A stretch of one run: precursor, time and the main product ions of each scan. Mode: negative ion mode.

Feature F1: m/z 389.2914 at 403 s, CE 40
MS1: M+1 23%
59.0129,"100"
63.9832,"30"
64.1552,"27"
132.1841,"23"
132.5976,"23"
148.5927,"23"
166.7558,"27"
187.1951,"23"

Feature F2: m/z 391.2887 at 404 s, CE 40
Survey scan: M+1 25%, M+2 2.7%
59.0125,"100"
331.2688,"3"

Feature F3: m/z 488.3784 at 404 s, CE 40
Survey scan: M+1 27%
92.9925,"22"
260.8842,"22"
301.7761,"82"
301.8176,"52"
303.1409,"22"
367.3578,"100"

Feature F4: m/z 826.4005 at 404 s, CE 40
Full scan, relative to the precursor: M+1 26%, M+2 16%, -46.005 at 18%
59.0125,"100"
180.0576,"19"
301.7948,"32"
579.0074,"23"
613.7115,"20"

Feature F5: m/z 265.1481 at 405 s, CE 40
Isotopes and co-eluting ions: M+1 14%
96.9589,"100"
110.1205,"5"
168.8296,"5"
265.1479,"94"

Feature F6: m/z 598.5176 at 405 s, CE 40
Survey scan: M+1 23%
61.9871,"100"
80.0189,"15"
209.9941,"14"
301.8051,"19"
431.0428,"15"

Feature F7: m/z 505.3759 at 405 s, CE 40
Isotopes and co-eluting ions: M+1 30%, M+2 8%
59.0126,"100"
65.0379,"7"
83.0319,"7"
131.0832,"6"
295.0347,"8"
301.7828,"10"

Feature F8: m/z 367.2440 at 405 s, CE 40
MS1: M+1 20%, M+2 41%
70.0945,"16"
99.9049,"16"
155.1831,"19"
296.1689,"18"
301.7915,"100"

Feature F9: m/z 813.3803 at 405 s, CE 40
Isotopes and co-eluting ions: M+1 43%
61.9870,"100"
114.9069,"9"
301.7797,"14"
637.8294,"9"

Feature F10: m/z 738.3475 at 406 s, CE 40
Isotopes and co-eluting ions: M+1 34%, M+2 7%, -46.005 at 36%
59.0124,"100"
193.1597,"10"
267.2361,"11"
301.8050,"38"
397.1111,"11"
514.9337,"11"
595.0398,"12"

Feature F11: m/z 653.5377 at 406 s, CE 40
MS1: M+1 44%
50.0631,"32"
59.0128,"100"
101.0399,"31"
211.2526,"36"
216.1122,"37"
301.7767,"68"
301.8110,"46"
320.0640,"33"
475.9123,"37"
490.6888,"33"
521.8148,"42"

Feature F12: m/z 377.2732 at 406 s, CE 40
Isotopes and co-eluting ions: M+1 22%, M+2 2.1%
56.8374,"23"
80.4969,"25"
81.1629,"22"
84.1786,"21"
86.3556,"21"
120.1829,"22"
228.6326,"27"
271.2390,"24"
301.7617,"38"
301.8034,"100"

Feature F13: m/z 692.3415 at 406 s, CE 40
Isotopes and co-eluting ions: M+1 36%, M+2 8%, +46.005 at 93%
69.0958,"4"
273.0190,"4"
301.8065,"13"
367.3575,"100"
692.3407,"53"

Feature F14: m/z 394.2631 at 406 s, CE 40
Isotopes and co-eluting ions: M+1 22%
59.0127,"18"
61.9870,"100"
272.8882,"14"
301.7882,"44"

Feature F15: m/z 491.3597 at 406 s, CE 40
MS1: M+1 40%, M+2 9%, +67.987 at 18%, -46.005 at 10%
81.0811,"58"
297.1815,"69"
301.7947,"100"
423.4063,"53"

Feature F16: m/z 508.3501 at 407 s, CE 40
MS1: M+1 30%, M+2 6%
61.9872,"100"
74.9185,"23"
132.9986,"26"
301.7831,"45"
491.3971,"29"

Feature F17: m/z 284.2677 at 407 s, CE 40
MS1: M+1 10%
50.7659,"4"
57.2171,"4"
65.6339,"5"
71.9547,"5"
73.5964,"5"
95.8501,"5"
126.6400,"4"
242.2847,"5"
271.4716,"5"
284.2673,"100"

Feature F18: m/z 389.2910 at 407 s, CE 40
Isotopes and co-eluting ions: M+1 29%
59.0126,"60"
139.1717,"19"
301.7904,"100"

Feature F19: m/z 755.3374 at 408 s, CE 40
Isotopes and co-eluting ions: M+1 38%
61.9870,"60"
298.7682,"40"
301.7904,"76"
367.3600,"100"
497.1035,"41"
527.9404,"42"
692.3381,"80"

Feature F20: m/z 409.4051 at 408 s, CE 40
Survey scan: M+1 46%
50.0467,"10"
301.8058,"14"
373.2225,"12"
391.2330,"55"
409.4055,"100"

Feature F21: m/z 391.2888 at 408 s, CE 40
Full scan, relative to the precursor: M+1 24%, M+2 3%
59.0125,"100"
301.7972,"2"
331.2679,"3"

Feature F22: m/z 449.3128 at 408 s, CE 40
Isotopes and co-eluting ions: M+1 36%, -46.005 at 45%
53.9597,"52"
178.1457,"73"
198.0301,"65"
207.2186,"70"
232.9732,"66"
301.8022,"100"

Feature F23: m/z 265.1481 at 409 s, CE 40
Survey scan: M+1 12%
51.5464,"6"
54.8264,"6"
56.0966,"5"
87.5559,"7"
96.9588,"100"
129.4601,"7"
265.1479,"99"

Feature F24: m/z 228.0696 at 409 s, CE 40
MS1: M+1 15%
57.0336,"12"
92.0497,"17"
141.0010,"33"
156.0118,"98"
228.0697,"100"

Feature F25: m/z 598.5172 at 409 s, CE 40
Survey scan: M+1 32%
53.2517,"12"
60.6095,"13"
61.9871,"100"
67.1663,"13"
68.7571,"12"
121.3094,"13"
141.6096,"14"
228.0295,"15"
301.8011,"20"

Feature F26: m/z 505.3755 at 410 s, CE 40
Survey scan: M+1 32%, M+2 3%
55.0965,"7"
59.0125,"100"
79.3489,"7"
89.2807,"7"
99.8482,"7"
206.6754,"7"
301.7811,"13"

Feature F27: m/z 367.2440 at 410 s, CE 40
56.0716,"59"
222.9811,"60"
238.9601,"48"
280.0880,"48"
301.7720,"100"
301.8098,"86"

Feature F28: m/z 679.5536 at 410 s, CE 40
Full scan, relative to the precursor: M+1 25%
59.0127,"100"
60.9354,"38"
77.0363,"44"
267.2629,"39"
268.0271,"42"
301.7949,"66"
320.9156,"42"
415.9055,"37"

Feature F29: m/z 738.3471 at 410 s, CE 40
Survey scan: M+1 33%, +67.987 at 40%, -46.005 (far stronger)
59.0124,"100"
81.8783,"20"
246.8244,"17"
301.7899,"41"
468.2128,"21"

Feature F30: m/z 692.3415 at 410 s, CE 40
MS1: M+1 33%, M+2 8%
367.3579,"100"
692.3406,"46"

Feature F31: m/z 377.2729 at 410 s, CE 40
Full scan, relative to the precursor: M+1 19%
95.8500,"44"
101.5172,"32"
108.0919,"31"
112.0286,"32"
123.6889,"43"
301.7989,"100"

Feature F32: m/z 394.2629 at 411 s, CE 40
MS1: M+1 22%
59.8704,"14"
61.9871,"100"
75.1734,"15"
102.0591,"15"
102.6810,"18"
126.4002,"17"
187.6946,"14"
212.4491,"14"
301.8055,"48"

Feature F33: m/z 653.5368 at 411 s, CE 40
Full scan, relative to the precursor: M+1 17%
58.9958,"23"
59.0128,"100"
301.7730,"52"
301.8100,"53"

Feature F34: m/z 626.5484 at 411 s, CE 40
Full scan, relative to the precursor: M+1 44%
59.0126,"5"
59.9828,"3"
61.9871,"100"
76.9303,"3"
187.2280,"3"
278.1694,"3"
301.7938,"5"

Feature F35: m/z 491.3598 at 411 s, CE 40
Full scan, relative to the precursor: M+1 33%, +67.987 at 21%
150.0907,"68"
185.0580,"84"
301.7784,"100"
303.7458,"76"

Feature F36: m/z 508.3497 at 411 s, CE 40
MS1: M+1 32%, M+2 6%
61.9874,"100"
301.7711,"37"
301.8062,"37"
320.8498,"26"

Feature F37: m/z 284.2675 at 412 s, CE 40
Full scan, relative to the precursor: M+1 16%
238.8632,"7"
273.2391,"6"
284.2677,"100"

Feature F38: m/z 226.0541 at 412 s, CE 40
50.0107,"9"
57.0333,"100"
60.9741,"12"
61.9872,"23"
141.0009,"18"
156.0115,"45"
184.0423,"45"
226.0528,"55"

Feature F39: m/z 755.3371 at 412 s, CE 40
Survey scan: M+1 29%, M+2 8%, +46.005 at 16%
61.9873,"57"
64.0747,"27"
157.2020,"29"
301.7776,"44"
306.0547,"35"
367.3585,"100"
427.7593,"30"
439.9003,"34"
440.4737,"33"
468.1557,"36"
515.7675,"31"
568.2584,"34"
684.8188,"30"
692.3447,"69"

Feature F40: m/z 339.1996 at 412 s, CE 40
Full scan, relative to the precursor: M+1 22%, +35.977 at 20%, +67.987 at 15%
57.9719,"6"
75.9516,"6"
183.0114,"43"
207.1029,"7"
299.7608,"7"
301.7906,"26"
339.2000,"100"

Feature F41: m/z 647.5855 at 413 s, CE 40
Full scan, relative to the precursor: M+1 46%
59.0125,"11"
70.4201,"9"
83.0240,"100"
85.4938,"10"
110.6480,"9"
194.3605,"10"
391.5403,"9"
394.8959,"11"

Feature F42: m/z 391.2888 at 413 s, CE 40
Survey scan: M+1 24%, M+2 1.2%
59.0125,"100"

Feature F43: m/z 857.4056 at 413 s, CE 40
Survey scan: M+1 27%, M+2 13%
61.9870,"100"
135.0754,"8"
301.7732,"16"
301.8142,"14"

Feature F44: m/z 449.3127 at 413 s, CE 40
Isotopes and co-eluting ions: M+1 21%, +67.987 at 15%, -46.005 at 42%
96.1269,"52"
133.9017,"51"
191.9346,"49"
223.9232,"55"
301.7878,"100"
339.9424,"48"

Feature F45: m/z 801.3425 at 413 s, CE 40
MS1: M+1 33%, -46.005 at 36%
61.9871,"100"
96.0363,"6"
301.8059,"16"
303.8544,"6"
417.6639,"6"

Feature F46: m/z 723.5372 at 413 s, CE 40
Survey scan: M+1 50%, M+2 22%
100.9319,"12"
115.9196,"100"
158.9745,"38"
162.1441,"10"
205.9105,"11"
301.8007,"18"

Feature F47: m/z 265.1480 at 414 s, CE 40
52.9473,"4"
55.0528,"5"
96.9589,"98"
265.1479,"100"

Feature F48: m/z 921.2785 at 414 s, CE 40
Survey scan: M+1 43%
95.1026,"95"
157.0876,"100"
384.6611,"100"
831.8371,"97"

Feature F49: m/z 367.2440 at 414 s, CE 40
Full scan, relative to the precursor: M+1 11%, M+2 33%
54.9258,"94"
96.1231,"100"
258.0847,"84"

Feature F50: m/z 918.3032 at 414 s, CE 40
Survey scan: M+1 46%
301.7701,"91"
301.8111,"100"
500.1836,"43"
521.3356,"40"
800.9091,"47"
801.9277,"42"

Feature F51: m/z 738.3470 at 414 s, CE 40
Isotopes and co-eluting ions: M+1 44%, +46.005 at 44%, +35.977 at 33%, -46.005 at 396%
59.0127,"100"
81.0270,"18"
155.8490,"20"
207.9209,"21"
301.7856,"96"

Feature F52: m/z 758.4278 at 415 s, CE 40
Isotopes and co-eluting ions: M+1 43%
53.9173,"15"
56.0807,"13"
64.9822,"13"
68.9945,"100"
112.9842,"68"
122.9436,"15"
284.2394,"14"
301.7981,"22"
312.3512,"17"
370.8409,"16"
501.9987,"14"

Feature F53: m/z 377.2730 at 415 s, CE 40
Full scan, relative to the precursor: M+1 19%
117.0876,"39"
236.8150,"45"
301.7690,"98"
301.8085,"100"

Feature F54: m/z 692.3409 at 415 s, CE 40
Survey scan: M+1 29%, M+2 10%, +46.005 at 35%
50.0597,"9"
138.1043,"9"
203.8672,"9"
215.2634,"12"
301.7748,"17"
301.8132,"15"
313.9983,"12"
367.3576,"100"
692.3352,"56"

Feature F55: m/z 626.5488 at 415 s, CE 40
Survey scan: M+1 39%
61.9870,"100"

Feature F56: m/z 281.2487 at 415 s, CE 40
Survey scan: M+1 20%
136.9752,"1"
281.2485,"100"

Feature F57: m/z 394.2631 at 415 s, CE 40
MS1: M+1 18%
59.0127,"12"
61.9872,"100"
66.9489,"13"
138.0102,"11"
301.7769,"16"

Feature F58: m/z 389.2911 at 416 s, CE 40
59.0129,"100"
65.0883,"28"
73.9486,"23"
174.9991,"25"
301.7878,"47"
319.1143,"26"

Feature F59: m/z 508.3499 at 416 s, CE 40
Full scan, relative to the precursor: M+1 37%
54.9842,"16"
61.9870,"100"
130.8590,"17"
166.1078,"18"
247.7775,"17"
301.7716,"38"
301.8082,"34"
354.8761,"20"

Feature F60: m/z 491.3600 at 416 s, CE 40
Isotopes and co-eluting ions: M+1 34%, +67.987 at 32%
163.8014,"70"
301.7862,"100"
351.3496,"74"
405.7164,"70"

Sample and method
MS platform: Thermo Q Exactive HF hybrid Orbitrap
Study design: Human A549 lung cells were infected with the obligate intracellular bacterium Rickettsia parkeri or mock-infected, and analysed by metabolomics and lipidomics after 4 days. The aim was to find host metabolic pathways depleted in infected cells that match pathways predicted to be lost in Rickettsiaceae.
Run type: blank
Data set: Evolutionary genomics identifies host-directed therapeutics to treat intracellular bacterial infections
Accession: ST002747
